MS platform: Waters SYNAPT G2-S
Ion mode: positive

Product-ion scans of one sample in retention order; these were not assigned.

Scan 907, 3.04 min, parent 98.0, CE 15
ions <- data.frame(mz = c(60.3),
  intensity = c(10000))

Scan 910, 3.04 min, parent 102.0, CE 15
ions <- data.frame(mz = c(91.8),
  intensity = c(10000))

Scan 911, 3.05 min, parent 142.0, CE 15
ions <- data.frame(mz = c(81.0, 99.9, 104.0),
  intensity = c(9624, 6118, 10000))

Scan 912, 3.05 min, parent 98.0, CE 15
ions <- data.frame(mz = c(61.6),
  intensity = c(10000))

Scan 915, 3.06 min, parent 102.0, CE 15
ions <- data.frame(mz = c(53.4, 55.6, 57.4, 58.4, 59.4, 61.5, 63.1, 65.0, 65.8, 69.5, 74.8, 75.9, 78.1, 78.8, 83.5, 84.8, 85.8, 89.9),
  intensity = c(5054, 4021, 6206, 4229, 5630, 5171, 5400, 3191, 4827, 6665, 2759, 8618, 7471, 5518, 10000, 6206, 9653, 4001))

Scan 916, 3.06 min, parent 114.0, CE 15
ions <- data.frame(mz = c(54.7, 61.4, 76.1, 89.5),
  intensity = c(7354, 4763, 9526, 10000))

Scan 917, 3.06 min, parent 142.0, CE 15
ions <- data.frame(mz = c(55.3, 61.2, 65.3, 68.6, 88.3, 120.0),
  intensity = c(5669, 1547, 2869, 2886, 4741, 10000))

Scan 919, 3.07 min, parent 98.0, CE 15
ions <- data.frame(mz = c(74.2, 74.3, 87.7, 88.6),
  intensity = c(2910, 10000, 3999, 9639))

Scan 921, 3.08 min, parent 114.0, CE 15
ions <- data.frame(mz = c(82.7),
  intensity = c(10000))

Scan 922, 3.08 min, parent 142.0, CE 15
ions <- data.frame(mz = c(61.0, 102.0, 109.0, 122.0),
  intensity = c(4937, 4683, 9492, 10000))

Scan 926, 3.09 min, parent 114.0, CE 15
ions <- data.frame(mz = c(51.5, 56.2, 57.9, 60.7, 61.1, 66.3, 67.0, 68.4, 68.5, 70.9, 74.1, 75.7, 79.1, 85.2, 85.4, 88.2, 105.6, 110.2),
  intensity = c(6084, 3130, 5308, 3130, 3479, 10000, 3564, 3042, 1980, 2349, 2869, 1740, 2522, 3826, 3914, 3303, 3391, 3826))

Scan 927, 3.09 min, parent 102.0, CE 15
ions <- data.frame(mz = c(64.8, 82.9, 91.6, 96.3),
  intensity = c(6172, 10000, 6597, 7446))

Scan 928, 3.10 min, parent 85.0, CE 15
ions <- data.frame(mz = c(51.2, 56.4),
  intensity = c(3623, 10000))

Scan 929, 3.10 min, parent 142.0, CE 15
ions <- data.frame(mz = c(61.0, 71.2, 98.3, 102.0, 104.0, 104.0, 120.0, 128.1, 129.4),
  intensity = c(3247, 1709, 4785, 10000, 4070, 843, 1709, 2051, 9316))

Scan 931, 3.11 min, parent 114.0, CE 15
ions <- data.frame(mz = c(90.6),
  intensity = c(10000))

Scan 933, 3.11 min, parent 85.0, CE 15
ions <- data.frame(mz = c(59.1),
  intensity = c(10000))

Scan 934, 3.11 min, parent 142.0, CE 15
ions <- data.frame(mz = c(63.0, 81.0, 91.1, 99.0, 104.0),
  intensity = c(6196, 10000, 3662, 2534, 9014))

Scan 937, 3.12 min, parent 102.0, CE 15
ions <- data.frame(mz = c(51.0, 51.3, 52.3, 54.3, 57.3, 57.6, 67.0, 67.3, 67.6, 70.5, 74.1, 74.4, 79.4, 85.2, 92.9, 95.6, 96.3, 98.5),
  intensity = c(1407, 2502, 1943, 2172, 1086, 1429, 5029, 1829, 1086, 1923, 1086, 800, 1600, 10000, 2971, 1021, 1019, 7432))

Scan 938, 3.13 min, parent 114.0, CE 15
ions <- data.frame(mz = c(59.0, 65.0),
  intensity = c(3750, 10000))

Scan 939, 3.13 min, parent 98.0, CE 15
ions <- data.frame(mz = c(50.9),
  intensity = c(10000))

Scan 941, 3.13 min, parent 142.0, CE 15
ions <- data.frame(mz = c(77.0, 83.0, 102.0, 103.0, 104.0, 104.0, 105.0, 122.0),
  intensity = c(2241, 1881, 4429, 1213, 10000, 4001, 1074, 1274))

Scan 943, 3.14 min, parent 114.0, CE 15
ions <- data.frame(mz = c(77.0),
  intensity = c(10000))

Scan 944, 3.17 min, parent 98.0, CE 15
ions <- data.frame(mz = c(73.8),
  intensity = c(10000))

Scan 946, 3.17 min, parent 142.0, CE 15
ions <- data.frame(mz = c(63.0, 98.7, 102.0),
  intensity = c(8125, 7710, 10000))

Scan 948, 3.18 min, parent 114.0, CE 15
ions <- data.frame(mz = c(51.9, 54.8, 55.9, 58.6, 58.7, 62.2, 72.9, 77.0, 84.1, 90.5, 93.1, 97.6, 100.7, 101.1, 101.2, 107.5, 107.8, 113.6),
  intensity = c(5845, 2922, 6294, 2922, 2583, 8540, 3147, 6855, 8428, 3369, 3594, 2360, 4719, 5283, 10000, 4832, 5728, 2810))

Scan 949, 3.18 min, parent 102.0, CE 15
ions <- data.frame(mz = c(60.1, 63.4, 68.6, 81.6, 91.4, 94.5, 96.9),
  intensity = c(8296, 1705, 4092, 10000, 6367, 4888, 3296))

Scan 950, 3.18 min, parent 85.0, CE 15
ions <- data.frame(mz = c(50.2),
  intensity = c(10000))

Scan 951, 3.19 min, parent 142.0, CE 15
ions <- data.frame(mz = c(61.0, 74.6, 104.0, 104.0),
  intensity = c(6655, 5210, 5435, 10000))

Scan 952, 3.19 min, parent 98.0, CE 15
ions <- data.frame(mz = c(97.9),
  intensity = c(10000))

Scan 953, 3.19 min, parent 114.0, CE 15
ions <- data.frame(mz = c(77.0),
  intensity = c(10000))

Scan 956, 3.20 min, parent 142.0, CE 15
ions <- data.frame(mz = c(63.0, 104.0, 132.5),
  intensity = c(9795, 10000, 4285))

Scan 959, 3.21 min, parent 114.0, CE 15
ions <- data.frame(mz = c(56.7, 58.7, 59.0, 67.2, 69.1, 70.6, 74.8, 75.5, 80.3, 82.0, 83.7, 93.0, 93.9, 105.3, 110.1),
  intensity = c(3171, 2754, 2195, 3904, 1600, 1545, 1708, 10000, 1788, 4797, 2439, 3743, 2603, 1219, 1708))

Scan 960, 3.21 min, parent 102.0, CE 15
ions <- data.frame(mz = c(59.3),
  intensity = c(10000))

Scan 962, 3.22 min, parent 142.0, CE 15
ions <- data.frame(mz = c(79.0, 82.8, 102.0, 120.0, 129.1),
  intensity = c(1066, 710, 2698, 10000, 2385))

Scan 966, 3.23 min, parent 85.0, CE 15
ions <- data.frame(mz = c(80.2),
  intensity = c(10000))

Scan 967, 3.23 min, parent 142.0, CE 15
ions <- data.frame(mz = c(88.8, 102.0),
  intensity = c(9546, 10000))

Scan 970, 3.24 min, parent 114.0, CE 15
ions <- data.frame(mz = c(51.1, 52.9, 54.5, 54.8, 58.9, 61.0, 70.4, 71.0, 80.3, 89.0, 90.0, 91.5, 99.4, 106.6, 107.5, 109.3, 111.9, 112.3),
  intensity = c(3035, 2810, 5732, 3469, 2225, 6743, 2467, 9438, 3821, 2360, 3372, 6743, 3933, 3035, 4045, 5396, 10000, 3372))

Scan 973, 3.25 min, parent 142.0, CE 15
ions <- data.frame(mz = c(53.4, 63.0, 77.8, 78.0, 85.0, 101.5, 102.0, 104.0, 123.1),
  intensity = c(3333, 2666, 4832, 2334, 3499, 10000, 7168, 3274, 3333))

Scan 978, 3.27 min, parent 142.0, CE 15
ions <- data.frame(mz = c(61.0, 63.0, 102.0, 103.0, 104.0),
  intensity = c(1372, 4119, 10000, 7256, 6763))

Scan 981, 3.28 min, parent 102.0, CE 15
ions <- data.frame(mz = c(53.1, 53.6, 54.6, 60.1, 60.7, 62.8, 65.5, 70.3, 73.4, 77.9, 79.4, 83.2, 84.7, 97.1, 97.3, 99.6, 100.1, 102.1),
  intensity = c(3127, 5835, 3953, 10000, 2172, 1774, 2500, 1848, 2010, 1532, 1693, 3225, 5483, 1854, 4275, 4678, 3306, 3708))

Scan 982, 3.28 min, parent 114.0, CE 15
ions <- data.frame(mz = c(56.7, 72.9),
  intensity = c(10000, 4680))

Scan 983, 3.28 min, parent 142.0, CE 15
ions <- data.frame(mz = c(82.0, 109.7, 122.0, 135.7),
  intensity = c(5610, 3674, 10000, 2341))

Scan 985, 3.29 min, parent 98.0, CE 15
ions <- data.frame(mz = c(80.8),
  intensity = c(10000))

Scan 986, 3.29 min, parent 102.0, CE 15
ions <- data.frame(mz = c(52.7, 74.7),
  intensity = c(10000, 9160))

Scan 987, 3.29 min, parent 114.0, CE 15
ions <- data.frame(mz = c(81.9),
  intensity = c(10000))

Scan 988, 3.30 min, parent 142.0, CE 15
ions <- data.frame(mz = c(75.0, 102.0, 115.1),
  intensity = c(7666, 9331, 10000))

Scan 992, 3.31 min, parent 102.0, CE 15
ions <- data.frame(mz = c(50.6, 50.8, 51.7, 53.0, 55.9, 58.9, 62.0, 67.7, 72.0, 74.3, 82.2, 86.0, 86.5, 87.1, 88.5, 90.9, 97.8, 102.0),
  intensity = c(6221, 3660, 6099, 3367, 2561, 2927, 3416, 3901, 4146, 2561, 2561, 10000, 9268, 2317, 3171, 3901, 4512, 2927))

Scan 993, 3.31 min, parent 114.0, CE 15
ions <- data.frame(mz = c(77.4, 84.7, 108.3),
  intensity = c(10000, 6548, 5083))

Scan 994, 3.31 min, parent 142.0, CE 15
ions <- data.frame(mz = c(61.0, 99.0, 103.1, 104.0, 104.0),
  intensity = c(3687, 2380, 3452, 2024, 10000))

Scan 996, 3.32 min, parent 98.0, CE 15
ions <- data.frame(mz = c(56.6),
  intensity = c(10000))

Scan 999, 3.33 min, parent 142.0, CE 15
ions <- data.frame(mz = c(102.0, 104.0, 104.8),
  intensity = c(8018, 10000, 4397))

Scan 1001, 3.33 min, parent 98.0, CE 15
ions <- data.frame(mz = c(62.1, 86.8),
  intensity = c(10000, 3152))

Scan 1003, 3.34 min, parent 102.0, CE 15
ions <- data.frame(mz = c(50.6, 52.2, 52.6, 54.9, 55.4, 57.9, 58.5, 59.7, 60.5, 64.5, 71.9, 73.8, 80.3, 81.0, 84.5, 84.8, 96.5, 96.5),
  intensity = c(2878, 10000, 2390, 4109, 2466, 2191, 3149, 4246, 4932, 6025, 4519, 7783, 7124, 2054, 6714, 3699, 5342, 2191))

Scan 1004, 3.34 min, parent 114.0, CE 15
ions <- data.frame(mz = c(60.1, 70.2, 94.6, 95.7, 109.3),
  intensity = c(3652, 6670, 2383, 4287, 10000))

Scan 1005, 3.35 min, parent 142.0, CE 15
ions <- data.frame(mz = c(102.0, 104.0, 121.0),
  intensity = c(4629, 10000, 2300))

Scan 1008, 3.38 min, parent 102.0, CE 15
ions <- data.frame(mz = c(53.9),
  intensity = c(10000))

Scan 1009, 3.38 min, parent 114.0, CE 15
ions <- data.frame(mz = c(72.9, 73.3, 93.4, 96.1),
  intensity = c(7344, 6074, 2659, 10000))

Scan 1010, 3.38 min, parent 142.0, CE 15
ions <- data.frame(mz = c(77.0, 105.0, 122.0, 134.8),
  intensity = c(4600, 3601, 3601, 10000))

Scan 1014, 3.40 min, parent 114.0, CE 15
ions <- data.frame(mz = c(54.8, 54.9, 56.2, 65.1, 70.4, 73.4, 77.3, 78.0, 78.9, 84.6, 84.8, 97.1, 98.6, 100.9, 101.7, 102.7, 106.7, 110.2),
  intensity = c(3235, 1592, 1742, 3333, 1641, 1542, 2488, 5723, 4077, 8853, 10000, 2140, 3682, 5322, 1493, 1483, 2288, 2585))

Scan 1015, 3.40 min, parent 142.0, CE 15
ions <- data.frame(mz = c(61.0, 65.1, 82.0, 85.0, 102.0, 104.0, 112.2, 125.0),
  intensity = c(2764, 3970, 4536, 10000, 1417, 2739, 1417, 3684))

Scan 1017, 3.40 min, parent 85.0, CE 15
ions <- data.frame(mz = c(65.2),
  intensity = c(10000))

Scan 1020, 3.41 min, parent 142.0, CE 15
ions <- data.frame(mz = c(102.0, 103.0, 104.0, 137.0),
  intensity = c(7354, 6177, 10000, 7061))

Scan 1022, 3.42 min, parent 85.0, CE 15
ions <- data.frame(mz = c(67.3),
  intensity = c(10000))

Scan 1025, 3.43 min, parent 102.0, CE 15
ions <- data.frame(mz = c(55.5, 56.3, 56.9, 59.3, 62.0, 62.3, 70.5, 74.7, 74.8, 78.0, 78.1, 80.2, 80.5, 87.6, 88.9),
  intensity = c(2856, 5566, 3374, 2178, 1936, 1855, 1694, 2314, 8472, 1855, 4675, 1775, 10000, 1936, 1428))

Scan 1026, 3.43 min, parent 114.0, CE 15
ions <- data.frame(mz = c(58.2),
  intensity = c(10000))

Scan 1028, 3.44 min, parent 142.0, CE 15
ions <- data.frame(mz = c(78.4, 101.8, 102.0, 103.6, 129.1, 131.5, 142.0),
  intensity = c(10000, 2563, 3286, 7852, 5713, 4285, 5430))

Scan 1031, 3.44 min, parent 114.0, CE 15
ions <- data.frame(mz = c(114.0),
  intensity = c(10000))

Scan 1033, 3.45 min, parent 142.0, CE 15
ions <- data.frame(mz = c(102.0, 104.1, 116.1, 117.1),
  intensity = c(8408, 2319, 8984, 10000))

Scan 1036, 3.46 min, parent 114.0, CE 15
ions <- data.frame(mz = c(50.1, 52.0, 54.1, 58.8, 62.9, 66.3, 72.4, 73.5, 78.8, 91.0, 102.9, 104.4, 105.6, 106.2, 107.6, 108.6, 108.9, 111.8),
  intensity = c(1832, 4121, 2213, 1716, 4810, 2808, 2367, 2825, 1727, 2749, 3970, 2520, 2137, 1985, 4961, 2825, 10000, 4734))

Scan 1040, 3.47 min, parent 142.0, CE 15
ions <- data.frame(mz = c(61.0, 63.0, 104.0, 109.3),
  intensity = c(4041, 5059, 4678, 10000))

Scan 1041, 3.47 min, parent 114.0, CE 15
ions <- data.frame(mz = c(90.6),
  intensity = c(10000))

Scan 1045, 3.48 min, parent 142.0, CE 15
ions <- data.frame(mz = c(61.0, 93.0, 101.0, 102.0, 104.0, 118.1),
  intensity = c(4521, 3013, 3013, 10000, 6152, 3972))

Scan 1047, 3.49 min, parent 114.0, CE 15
ions <- data.frame(mz = c(54.7, 55.5, 58.0, 60.3, 62.2, 63.2, 66.8, 70.2, 72.5, 74.8, 82.2, 90.4, 90.5, 95.0, 95.4, 109.9, 112.4, 114.1),
  intensity = c(2739, 7397, 10000, 6025, 3972, 5615, 3562, 7534, 3110, 3425, 4385, 2876, 7671, 5068, 8906, 8906, 4502, 4658))

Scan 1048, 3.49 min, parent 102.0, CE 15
ions <- data.frame(mz = c(61.1, 93.7),
  intensity = c(10000, 6597))
